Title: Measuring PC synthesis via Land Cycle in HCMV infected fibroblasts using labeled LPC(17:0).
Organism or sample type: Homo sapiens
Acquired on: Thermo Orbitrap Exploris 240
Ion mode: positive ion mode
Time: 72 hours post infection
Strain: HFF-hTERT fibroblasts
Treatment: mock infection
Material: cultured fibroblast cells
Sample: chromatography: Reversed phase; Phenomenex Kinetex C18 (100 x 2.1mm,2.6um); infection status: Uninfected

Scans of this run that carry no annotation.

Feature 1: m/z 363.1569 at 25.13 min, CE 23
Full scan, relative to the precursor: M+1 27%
{88.979, 18}
{121.042, 16}
{170.104, 16}
{202.078, 100}
{209.777, 19}
{233.055, 21}
{363.156, 100}

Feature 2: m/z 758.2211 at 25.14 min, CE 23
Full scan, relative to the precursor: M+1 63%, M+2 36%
{202.078, 29}
{221.085, 20}
{239.096, 19}
{281.051, 40}
{299.062, 100}
{355.070, 45}
{359.029, 34}
{415.036, 50}
{429.088, 71}
{503.108, 64}

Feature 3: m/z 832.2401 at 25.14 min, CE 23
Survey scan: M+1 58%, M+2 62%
{202.078, 53}
{274.826, 9}
{281.051, 11}
{299.062, 27}
{303.218, 9}
{355.070, 100}
{415.037, 19}
{429.090, 21}
{480.587, 10}
{503.107, 11}

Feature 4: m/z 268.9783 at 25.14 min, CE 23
{189.153, 13}
{202.078, 100}
{228.969, 24}

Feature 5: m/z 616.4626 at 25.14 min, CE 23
{68.903, 18}
{202.078, 100}
{204.113, 21}
{228.966, 38}
{340.422, 20}

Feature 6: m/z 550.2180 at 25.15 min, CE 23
{98.111, 72}
{169.061, 79}
{376.271, 100}
{447.666, 82}

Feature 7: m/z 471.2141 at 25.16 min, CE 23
{117.882, 18}
{165.087, 16}
{171.997, 17}
{373.868, 16}
{382.434, 17}
{382.464, 21}
{418.056, 17}
{471.215, 100}

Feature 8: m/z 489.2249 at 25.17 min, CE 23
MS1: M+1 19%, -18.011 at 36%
{56.057, 6}
{121.903, 5}
{171.077, 5}
{397.741, 6}
{489.225, 100}

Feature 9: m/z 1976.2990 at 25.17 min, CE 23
{200.293, 19}
{228.955, 31}
{228.971, 100}
{293.504, 19}
{487.570, 19}
{505.462, 20}
{699.341, 18}
{1050.083, 18}
{1373.137, 18}
{1576.336, 17}

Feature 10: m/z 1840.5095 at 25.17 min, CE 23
{151.986, 65}
{227.447, 60}
{267.858, 69}
{274.949, 65}
{1118.552, 77}
{1702.755, 100}

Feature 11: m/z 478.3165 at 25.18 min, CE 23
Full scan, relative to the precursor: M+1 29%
{63.353, 40}
{67.477, 47}
{69.098, 44}
{69.259, 41}
{81.119, 41}
{121.251, 39}
{127.842, 50}
{145.535, 43}
{228.968, 100}
{376.630, 44}

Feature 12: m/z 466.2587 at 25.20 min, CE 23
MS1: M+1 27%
{65.412, 75}
{69.612, 96}
{72.346, 72}
{85.156, 79}
{89.334, 77}
{95.088, 80}
{195.306, 100}
{255.105, 71}
{286.976, 86}
{401.509, 89}

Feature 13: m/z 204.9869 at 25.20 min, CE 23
{49.990, 10}
{88.978, 23}
{119.000, 12}
{121.937, 12}
{153.004, 13}
{175.884, 11}
{204.987, 100}

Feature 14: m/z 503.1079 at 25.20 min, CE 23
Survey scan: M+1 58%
{65.921, 37}
{66.931, 34}
{79.044, 47}
{150.887, 37}
{202.066, 58}
{281.052, 40}
{299.061, 89}
{326.084, 45}
{403.978, 39}
{415.038, 100}

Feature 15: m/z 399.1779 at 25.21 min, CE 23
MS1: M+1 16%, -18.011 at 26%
{77.070, 2}
{88.978, 3}
{228.965, 19}
{356.831, 2}
{395.063, 2}
{399.177, 100}

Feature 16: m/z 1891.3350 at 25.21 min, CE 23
{157.331, 16}
{228.804, 14}
{228.963, 100}
{303.714, 16}
{380.048, 16}
{405.035, 17}
{586.080, 19}
{769.176, 20}
{1761.933, 18}

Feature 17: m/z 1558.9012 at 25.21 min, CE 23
{162.252, 30}
{228.964, 100}
{267.309, 30}
{279.885, 39}
{282.104, 35}
{479.309, 34}
{479.816, 31}
{1045.854, 33}
{1408.067, 38}

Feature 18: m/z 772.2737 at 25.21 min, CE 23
{156.871, 98}
{170.932, 79}
{228.970, 77}
{295.103, 94}
{298.845, 93}
{466.973, 86}
{607.823, 100}
{614.468, 80}
{680.620, 84}

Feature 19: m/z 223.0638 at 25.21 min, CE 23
{54.817, 19}
{55.641, 17}
{60.966, 17}
{95.318, 18}
{104.401, 19}
{154.436, 19}
{166.018, 19}
{223.064, 100}

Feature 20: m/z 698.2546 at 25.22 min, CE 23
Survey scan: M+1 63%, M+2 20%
{88.978, 80}
{133.137, 57}
{137.905, 60}
{181.796, 57}
{228.963, 100}
{392.947, 58}
{592.871, 70}
{657.856, 73}

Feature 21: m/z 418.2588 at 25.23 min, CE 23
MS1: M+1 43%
{69.997, 86}
{88.978, 100}
{100.886, 90}
{120.944, 77}
{280.036, 84}

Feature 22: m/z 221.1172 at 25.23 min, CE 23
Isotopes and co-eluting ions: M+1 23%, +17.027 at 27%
{83.015, 4}
{90.977, 15}
{125.958, 4}
{161.096, 4}
{202.066, 8}
{221.117, 100}

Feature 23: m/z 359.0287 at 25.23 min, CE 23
{68.081, 88}
{73.018, 95}
{88.008, 95}
{187.225, 100}

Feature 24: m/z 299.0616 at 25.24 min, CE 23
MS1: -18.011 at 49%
{52.908, 72}
{83.930, 68}
{225.128, 98}
{228.965, 100}
{237.275, 73}

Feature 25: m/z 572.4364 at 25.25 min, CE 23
{64.977, 50}
{73.944, 42}
{108.846, 52}
{142.075, 52}
{185.882, 45}
{202.089, 100}
{217.204, 50}
{228.962, 89}
{232.039, 50}
{246.110, 45}

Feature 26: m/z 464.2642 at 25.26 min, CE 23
{61.972, 67}
{192.885, 76}
{325.088, 100}
{423.774, 86}

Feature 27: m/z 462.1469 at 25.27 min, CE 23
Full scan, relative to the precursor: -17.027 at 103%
{52.950, 60}
{195.068, 58}
{228.962, 100}
{229.891, 70}
{324.924, 63}
{356.256, 76}

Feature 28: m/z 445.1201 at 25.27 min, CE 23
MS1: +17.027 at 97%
{57.944, 50}
{112.905, 49}
{119.932, 58}
{210.900, 49}
{228.967, 100}
{231.993, 48}
{357.368, 51}
{421.144, 55}
{428.803, 45}

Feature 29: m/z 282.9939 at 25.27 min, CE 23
{55.085, 96}
{126.947, 94}
{132.940, 100}
{170.065, 85}

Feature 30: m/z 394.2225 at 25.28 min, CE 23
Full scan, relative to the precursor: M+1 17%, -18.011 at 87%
{54.912, 49}
{55.852, 45}
{63.509, 49}
{65.234, 53}
{67.586, 62}
{77.161, 51}
{80.123, 47}
{81.257, 50}
{86.663, 46}
{228.965, 100}

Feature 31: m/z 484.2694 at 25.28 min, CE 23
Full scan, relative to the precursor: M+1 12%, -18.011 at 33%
{64.899, 26}
{66.043, 19}
{156.200, 23}
{202.089, 43}
{277.899, 23}
{380.953, 23}
{473.888, 22}
{484.276, 100}

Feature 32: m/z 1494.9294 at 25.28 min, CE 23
{252.822, 97}
{359.847, 86}
{457.018, 100}
{1021.333, 91}
{1075.778, 96}
{1208.411, 97}

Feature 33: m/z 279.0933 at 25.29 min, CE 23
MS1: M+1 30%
{54.075, 6}
{67.068, 6}
{202.089, 12}
{228.967, 12}
{274.288, 6}
{279.094, 100}

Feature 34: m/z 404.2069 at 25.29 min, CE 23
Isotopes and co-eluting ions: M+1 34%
{66.017, 91}
{68.887, 85}
{88.978, 88}
{201.067, 100}

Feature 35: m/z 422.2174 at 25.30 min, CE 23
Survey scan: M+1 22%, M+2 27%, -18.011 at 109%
{74.934, 100}
{160.020, 89}
{272.803, 86}
{402.443, 94}

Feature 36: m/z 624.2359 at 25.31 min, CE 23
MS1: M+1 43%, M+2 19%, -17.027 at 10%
{75.048, 100}
{315.043, 89}
{317.667, 84}
{442.542, 89}

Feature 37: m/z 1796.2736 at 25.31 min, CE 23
{154.351, 78}
{203.203, 74}
{420.007, 87}
{473.060, 85}
{776.908, 91}
{1031.736, 78}
{1619.293, 100}

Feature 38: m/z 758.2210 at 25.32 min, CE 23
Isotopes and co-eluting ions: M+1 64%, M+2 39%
{221.084, 17}
{228.960, 14}
{239.095, 20}
{281.051, 33}
{299.062, 100}
{355.070, 35}
{359.028, 28}
{415.037, 47}
{429.089, 63}
{503.108, 50}

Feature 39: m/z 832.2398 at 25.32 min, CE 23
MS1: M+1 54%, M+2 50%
{221.085, 15}
{239.094, 11}
{281.052, 13}
{299.063, 29}
{330.211, 11}
{355.069, 100}
{359.029, 12}
{415.038, 15}
{429.089, 19}
{633.668, 10}

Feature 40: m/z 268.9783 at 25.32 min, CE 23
{50.050, 50}
{54.049, 52}
{58.031, 49}
{80.881, 46}
{144.932, 48}
{162.162, 49}
{175.842, 55}
{202.089, 100}
{228.971, 57}

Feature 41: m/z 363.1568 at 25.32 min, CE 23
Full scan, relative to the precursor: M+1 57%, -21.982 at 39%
{52.059, 12}
{96.892, 15}
{121.997, 13}
{217.887, 14}
{228.965, 90}
{264.843, 14}
{265.796, 14}
{363.156, 100}

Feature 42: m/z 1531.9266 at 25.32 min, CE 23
{228.965, 90}
{243.207, 87}
{267.951, 100}
{381.460, 90}
{465.931, 80}
{589.590, 83}
{624.626, 95}
{965.476, 81}
{1125.069, 82}
{1162.088, 93}

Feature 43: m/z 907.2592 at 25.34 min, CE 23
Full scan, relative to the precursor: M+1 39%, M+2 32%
{111.135, 44}
{116.991, 37}
{177.831, 45}
{186.049, 36}
{190.239, 40}
{228.967, 100}
{405.976, 47}
{445.150, 42}

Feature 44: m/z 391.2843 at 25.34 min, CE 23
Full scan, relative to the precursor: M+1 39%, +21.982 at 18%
{62.905, 60}
{88.978, 100}
{122.134, 64}
{184.032, 63}
{282.143, 68}
{350.103, 63}
{373.749, 59}

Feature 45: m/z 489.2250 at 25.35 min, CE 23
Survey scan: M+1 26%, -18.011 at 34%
{52.953, 6}
{87.913, 6}
{88.979, 7}
{94.095, 5}
{202.089, 8}
{223.833, 6}
{228.967, 10}
{294.759, 6}
{324.332, 6}
{489.225, 100}

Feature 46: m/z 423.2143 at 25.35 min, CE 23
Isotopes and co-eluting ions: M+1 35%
{53.901, 6}
{88.978, 9}
{117.129, 6}
{423.214, 100}

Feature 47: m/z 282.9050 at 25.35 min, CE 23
{72.019, 84}
{135.137, 100}
{200.012, 97}

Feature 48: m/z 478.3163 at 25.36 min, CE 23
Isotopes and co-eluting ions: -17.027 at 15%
{59.500, 35}
{73.428, 33}
{95.247, 35}
{104.943, 32}
{107.403, 34}
{150.770, 34}
{202.642, 34}
{228.965, 100}
{269.419, 35}
{295.175, 37}

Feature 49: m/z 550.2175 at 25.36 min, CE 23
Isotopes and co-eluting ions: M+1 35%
{67.932, 84}
{73.403, 100}
{80.659, 92}
{93.451, 88}
{107.245, 81}
{109.338, 89}
{139.626, 88}
{223.637, 98}
{228.972, 95}

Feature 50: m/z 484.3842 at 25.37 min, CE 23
{51.919, 80}
{68.885, 86}
{83.953, 81}
{220.074, 85}
{238.948, 76}
{244.905, 83}
{248.186, 90}
{265.090, 86}
{397.858, 100}
{409.068, 82}

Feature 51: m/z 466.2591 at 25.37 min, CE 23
{53.968, 26}
{80.948, 26}
{88.978, 27}
{132.078, 26}
{140.844, 20}
{202.078, 100}
{203.082, 35}
{233.038, 22}

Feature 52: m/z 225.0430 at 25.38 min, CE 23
{62.955, 13}
{97.902, 13}
{202.078, 100}
{225.043, 62}

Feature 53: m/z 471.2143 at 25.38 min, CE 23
{96.882, 19}
{144.118, 17}
{202.078, 85}
{228.966, 17}
{252.998, 18}
{296.859, 16}
{430.757, 16}
{463.018, 18}
{471.214, 100}

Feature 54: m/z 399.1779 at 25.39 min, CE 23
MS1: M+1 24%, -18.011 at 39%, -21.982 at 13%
{83.096, 2}
{202.078, 11}
{203.083, 2}
{211.911, 2}
{392.194, 2}
{399.178, 100}

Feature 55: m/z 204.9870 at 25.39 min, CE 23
{51.039, 10}
{78.975, 10}
{88.978, 15}
{202.078, 48}
{203.081, 11}
{204.987, 100}

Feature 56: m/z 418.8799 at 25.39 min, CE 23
{63.967, 12}
{127.128, 13}
{187.004, 13}
{202.078, 66}
{203.083, 16}
{212.103, 13}
{228.966, 100}
{383.424, 13}

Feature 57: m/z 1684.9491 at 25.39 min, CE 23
{165.518, 22}
{179.136, 24}
{194.901, 26}
{202.078, 100}
{242.533, 23}
{286.837, 23}
{504.339, 26}
{1159.752, 23}
{1271.208, 27}
{1577.435, 22}

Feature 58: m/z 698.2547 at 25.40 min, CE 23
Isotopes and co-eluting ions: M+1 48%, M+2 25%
{80.008, 17}
{202.078, 100}
{228.963, 35}
{295.104, 21}
{499.198, 19}
{554.603, 23}
{583.889, 18}

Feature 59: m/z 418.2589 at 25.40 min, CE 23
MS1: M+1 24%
{58.074, 15}
{68.023, 18}
{202.078, 100}
{203.083, 14}

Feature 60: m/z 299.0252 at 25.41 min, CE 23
{63.981, 18}
{87.116, 19}
{138.081, 19}
{202.078, 83}
{225.127, 38}
{228.961, 100}
